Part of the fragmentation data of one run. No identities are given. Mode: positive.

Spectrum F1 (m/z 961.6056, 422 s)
# mz | Intensity
883.6600 | 20.4
882.6518 | 53.0
881.6472 | 100.0
865.6420 | 9.0
864.6387 | 20.0
863.6358 | 45.8
397.3143 | 12.8
385.3143 | 6.9
379.2937 | 10.4
341.1679 | 9.9

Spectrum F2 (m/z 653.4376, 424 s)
# mz | Intensity
342.1744 | 19.4
341.1704 | 100.0
336.2560 | 12.1
335.2525 | 53.0
333.2346 | 8.4
332.2223 | 7.8
331.2210 | 11.2
246.0821 | 12.0
245.0777 | 63.0
149.0231 | 4.9

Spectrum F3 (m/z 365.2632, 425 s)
# mz | Intensity
365.2614 | 100.0
363.2648 | 3.3
363.1837 | 3.8
251.0479 | 10.8
201.1600 | 3.9
163.0204 | 2.8
157.1057 | 3.1
147.1151 | 3.8
143.0910 | 3.2
119.1041 | 2.8

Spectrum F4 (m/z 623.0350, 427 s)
# mz | Intensity
623.0309 | 100.0
558.0185 | 35.2
541.0087 | 12.5
540.0059 | 99.3
477.9869 | 35.5
475.9949 | 26.7
455.9880 | 17.6
415.9697 | 15.4
413.9784 | 17.9
393.9670 | 17.8

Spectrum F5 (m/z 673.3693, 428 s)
# mz | Intensity
365.2605 | 4.6
356.1884 | 9.5
355.1849 | 50.5
343.1759 | 3.0
342.1741 | 10.0
341.1706 | 41.2
246.0811 | 10.0
245.0779 | 100.0
184.0760 | 2.6
171.0069 | 4.5

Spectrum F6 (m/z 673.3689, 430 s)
# mz | Intensity
356.1877 | 11.5
355.1866 | 55.2
343.1818 | 4.1
342.1732 | 10.8
341.1711 | 49.6
263.0897 | 3.0
247.0852 | 2.7
246.0802 | 13.3
245.0776 | 100.0
171.0088 | 4.9

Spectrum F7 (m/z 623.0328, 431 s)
# mz | Intensity
623.0304 | 97.1
558.0166 | 28.8
540.0038 | 100.0
477.9873 | 35.8
475.9925 | 24.9
455.9876 | 18.3
415.9623 | 12.2
413.9734 | 16.7
393.9696 | 21.7
245.0751 | 13.5

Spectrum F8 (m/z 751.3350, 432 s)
# mz | Intensity
421.2919 | 13.8
420.1372 | 16.8
419.1386 | 76.8
417.2903 | 16.7
385.2657 | 10.0
356.1917 | 15.8
355.1841 | 100.0
246.0834 | 12.4
245.0763 | 82.4
184.0750 | 16.3

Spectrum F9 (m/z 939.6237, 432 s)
# mz | Intensity
421.3221 | 11.0
404.3221 | 12.7
403.3187 | 51.9
386.3126 | 24.3
385.3069 | 100.0
368.3022 | 14.2
367.2960 | 48.0
349.2867 | 7.5
253.1978 | 9.5
184.0733 | 6.2

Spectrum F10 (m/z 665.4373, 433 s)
# mz | Intensity
356.1908 | 7.0
355.1863 | 34.9
335.2465 | 3.9
334.2408 | 21.6
333.2380 | 100.0
331.2241 | 2.5
246.0798 | 4.0
245.0789 | 34.0
171.0072 | 2.0

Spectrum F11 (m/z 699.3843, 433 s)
# mz | Intensity
368.1899 | 24.8
367.1861 | 100.0
366.2692 | 23.7
365.2646 | 79.4
355.1855 | 68.3
285.1098 | 17.2
271.0923 | 33.9
245.0783 | 69.0
189.0156 | 37.0
184.0745 | 93.8

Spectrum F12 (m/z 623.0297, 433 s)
# mz | Intensity
623.0322 | 100.0
558.0195 | 40.6
541.0016 | 14.9
540.0056 | 97.9
477.9880 | 34.3
475.9879 | 19.3
455.9889 | 14.4
415.9678 | 12.3
413.9770 | 13.0
393.9711 | 25.8

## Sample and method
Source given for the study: animalia
Acquired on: maXis
Preparation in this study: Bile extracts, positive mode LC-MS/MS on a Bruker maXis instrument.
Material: bile
Method: positive mode LC-MS/MS, maXis
Project: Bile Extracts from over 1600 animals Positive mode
